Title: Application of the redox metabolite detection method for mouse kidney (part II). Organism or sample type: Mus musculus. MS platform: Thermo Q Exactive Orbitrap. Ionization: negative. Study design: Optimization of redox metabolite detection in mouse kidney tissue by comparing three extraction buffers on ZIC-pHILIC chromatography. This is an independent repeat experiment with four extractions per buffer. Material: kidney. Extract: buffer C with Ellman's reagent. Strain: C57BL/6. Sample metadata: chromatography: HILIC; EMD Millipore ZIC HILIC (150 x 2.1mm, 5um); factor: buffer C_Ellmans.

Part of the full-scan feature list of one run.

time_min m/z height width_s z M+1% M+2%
9.86 122.985 1.0e6 12 - - -
9.86 386.063 8.2e5 9 1 15 7
9.86 114.020 6.5e5 13 - - -
9.86 152.012 6.0e5 12 - - -
9.86 213.982 4.0e5 38 - - -
9.86 95.962 3.1e5 10 - - -
9.86 133.027 2.8e5 13 - - -
9.86 168.043 2.3e5 13 - - -
9.86 435.545 2.2e5 4 - - -
9.86 343.091 2.1e5 12 1 5 -
9.86 280.036 2.0e5 9 - - -
9.86 156.030 2.0e5 13 - - -
9.86 187.988 1.9e5 13 - - -
9.86 390.548 1.8e5 8 2 46 -
9.86 322.983 1.6e5 7 - - -
9.86 169.062 1.6e5 14 - - -
9.86 123.993 1.4e5 9 - - -
9.86 321.358 1.3e5 8 - - -
9.86 380.048 1.1e5 23 - - -
9.86 228.064 1.1e5 7 - - -
9.86 427.126 1.1e5 10 - - -
9.86 569.129 1.0e5 6 - - -
9.86 260.071 9.8e4 13 - - -
9.86 459.065 8.0e4 7 - - -
9.86 530.151 7.8e4 7 - - -
9.88 315.096 9.3e5 10 - - -
9.88 487.110 1.3e5 8 - - -
9.88 337.079 1.3e5 14 - - -
9.89 154.012 1.0e6 17 - - -
9.89 134.047 1.0e6 21 - - -
9.89 205.960 8.0e5 18 - - -
9.89 160.062 7.1e5 13 - - -
9.89 174.088 3.9e5 17 - - -
9.89 229.029 3.5e5 11 - - -
9.89 963.092 3.3e5 15 - - -
9.89 397.130 2.3e5 14 - - -
9.89 579.963 1.4e5 24 - - -
9.89 226.049 1.4e5 7 - - -
9.89 392.528 1.4e5 12 - - -
9.89 248.518 1.2e5 7 - - -
9.89 676.076 1.2e5 12 - - -
9.89 198.986 1.1e5 31 - - -
9.89 269.089 1.0e5 7 - - -
9.89 185.155 9.5e4 9 - - -
9.89 262.153 9.5e4 6 - - -
9.89 284.039 9.3e4 13 - - -
9.89 493.023 8.9e4 10 - - -
9.89 497.226 8.8e4 9 - - -
9.89 362.050 8.4e4 7 - - -
9.89 114.935 8.2e4 6 - - -
9.89 272.054 7.8e4 12 - - -
9.91 354.073 8.0e5 10 1 10 -
9.91 447.037 5.1e5 14 - - -
9.91 287.050 4.3e5 12 - - -
9.91 207.956 3.7e5 17 - - -
9.91 337.041 3.3e5 38 1 16 -
9.91 203.050 3.3e5 14 - - -
9.91 170.998 2.9e5 7 - - -
9.91 131.083 2.7e5 14 - - -
9.91 229.959 2.4e5 25 - - -
9.91 374.086 2.2e5 11 - - -
9.91 560.070 2.0e5 10 - - -
9.91 448.029 2.0e5 13 1 26 -
9.91 199.991 1.6e5 25 - - -
9.91 200.069 1.6e5 9 - - -
9.91 381.033 1.4e5 21 - - -
9.91 345.024 1.2e5 12 - - -
9.91 245.056 1.2e5 6 - - -
9.91 335.976 1.1e5 12 - - -
9.91 247.039 1.1e5 21 - - -
9.91 436.046 1.0e5 6 - - -
9.91 346.040 9.7e4 9 - - -
9.91 317.028 8.0e4 10 - - -
9.93 248.984 1.6e5 10 - - -
9.94 290.099 6.4e5 12 1 13 -
9.94 675.073 3.7e5 12 - - -
9.94 326.026 3.5e5 9 - - -
9.94 492.525 1.0e5 13 - - -
9.94 546.099 9.6e4 9 - - -
9.94 427.958 9.6e4 22 - - -
9.94 231.016 9.4e4 9 - - -
9.94 392.097 8.8e4 12 - - -
9.94 359.964 8.3e4 6 - - -
9.94 224.083 7.9e4 25 - - -
9.96 271.932 1.6e5 9 - - -
9.96 526.086 1.3e5 7 - - -
9.96 365.003 1.3e5 9 - - -
9.96 412.079 1.1e5 3 - - -
9.96 326.111 1.1e5 8 - - -
9.96 402.987 1.1e5 9 - - -
9.96 268.937 1.0e5 7 - - -
9.96 355.052 1.0e5 29 - - -
9.96 122.025 7.7e4 7 - - -
9.98 578.960 4.7e5 25 - - -
9.98 401.027 4.1e5 9 1 5 -
9.99 91.022 8.4e5 84 - - -
9.99 273.038 7.8e5 14 - - -
9.99 426.955 5.9e5 35 - - -
9.99 288.917 3.8e5 177 - - -
9.99 257.125 2.9e5 13 - - -
9.99 371.019 2.8e5 8 - - -
9.99 598.037 2.0e5 9 1 35 -
9.99 216.135 1.8e5 14 - - -
9.99 385.016 1.4e5 11 - - -
9.99 103.040 1.3e5 9 - - -
9.99 609.087 1.1e5 19 - - -
9.99 145.051 1.1e5 120 - - -
9.99 483.996 9.9e4 5 - - -
9.99 389.030 9.2e4 7 - - -
9.99 404.990 8.6e4 12 - - -
9.99 341.026 8.4e4 9 - - -
10.01 421.039 3.3e5 13 1 11 -
10.02 211.001 5.3e5 16 - - -
10.02 176.056 4.9e5 15 - - -
10.02 192.988 4.7e5 15 - - -
10.02 466.003 3.9e5 15 1 31 20
10.02 290.968 2.7e5 13 - - -
10.02 112.988 2.2e5 54 - - -
10.02 447.991 2.0e5 11 1 29 -
10.02 117.929 1.9e5 17 - - -
10.02 116.960 1.1e5 18 - - -
10.02 620.021 8.9e4 9 - - -
10.02 379.966 7.9e4 22 - - -
10.02 403.027 7.9e4 9 - - -
10.02 143.035 7.8e4 14 - - -
10.04 308.956 1.9e5 18 - - -
10.04 448.005 1.6e5 12 - - -
10.06 73.029 1.1e6 18 - - -
10.06 290.945 1.0e6 18 1 12 -
10.06 228.945 9.1e5 12 - - -
10.06 218.031 5.1e5 51 - - -
10.06 495.042 4.6e5 9 1 14 -
10.06 368.009 3.2e5 20 1 19 -
10.06 162.041 2.9e5 17 - - -
10.06 147.023 2.5e5 14 - - -
10.06 365.053 2.2e5 13 1 19 -
10.06 325.033 2.1e5 12 - - -
10.06 144.030 1.9e5 13 - - -
10.06 191.027 1.9e5 13 - - -
10.06 439.050 1.8e5 10 - - -
10.06 447.959 1.7e5 8 - - -
10.06 422.954 1.7e5 12 - - -
10.06 465.970 1.6e5 14 1 30 -
10.06 334.126 1.5e5 11 - - -
10.06 138.020 1.4e5 51 - - -
10.06 227.961 1.2e5 5 - - -
10.06 490.096 1.1e5 11 - - -
10.06 446.119 1.0e5 6 - - -
10.06 364.057 9.0e4 11 - - -
10.06 74.991 7.9e4 15 - - -
10.09 384.051 9.6e5 26 1 22 -
10.09 245.971 7.4e5 17 - - -
10.09 130.999 4.2e5 24 - - -
10.09 337.056 3.8e5 11 1 4 -
10.09 247.049 3.3e5 14 1 17 -
10.09 230.022 2.2e5 11 - - -
10.09 504.010 2.0e5 14 1 23 -
10.09 345.011 1.8e5 14 - - -
10.09 268.086 1.7e5 15 - - -
10.09 236.078 1.6e5 11 - - -
10.09 111.020 1.4e5 13 - - -
10.09 640.034 9.7e4 11 - - -
10.09 341.005 9.3e4 10 - - -
10.09 74.994 9.2e4 42 - - -
10.09 408.033 7.9e4 19 - - -
10.11 280.023 2.8e5 13 - - -
10.13 428.027 7.9e5 15 1 14 -
10.13 390.037 6.4e5 25 - - -
10.13 426.056 5.5e5 18 - - -
10.13 83.014 5.1e5 29 - - -
10.13 533.066 4.9e5 12 1 29 -
10.13 353.076 4.8e5 13 1 10 -
10.13 148.531 4.2e5 13 - - -
10.13 443.014 2.4e5 19 1 25 -
10.13 210.028 2.2e5 13 - - -
10.13 129.024 1.7e5 21 - - -
10.13 218.103 1.5e5 13 - - -
10.13 341.109 1.4e5 19 1 27 -
10.13 142.999 1.4e5 29 - - -
10.13 487.021 1.3e5 20 - - -
10.13 493.027 1.3e5 9 - - -
10.13 225.049 1.2e5 5 - - -
10.13 256.094 1.0e5 13 - - -
10.13 505.071 9.3e4 13 - - -
10.13 697.141 8.9e4 12 - - -
10.13 296.087 8.8e4 9 - - -
10.13 136.033 8.8e4 11 - - -
10.13 401.007 8.7e4 6 - - -
10.13 150.002 8.2e4 13 - - -
10.15 408.047 1.1e6 20 - - -
10.17 152.981 7.8e5 26 - - -
10.17 71.014 7.1e5 43 - - -
10.17 185.057 7.0e5 15 - - -
10.17 425.038 3.6e5 15 - - -
10.17 466.132 2.3e5 13 1 17 -
10.17 679.131 1.6e5 12 1 38 -
10.17 163.062 1.0e5 50 - - -
10.17 310.072 9.9e4 12 - - -
10.17 538.082 8.7e4 9 - - -
10.17 223.046 8.6e4 16 - - -
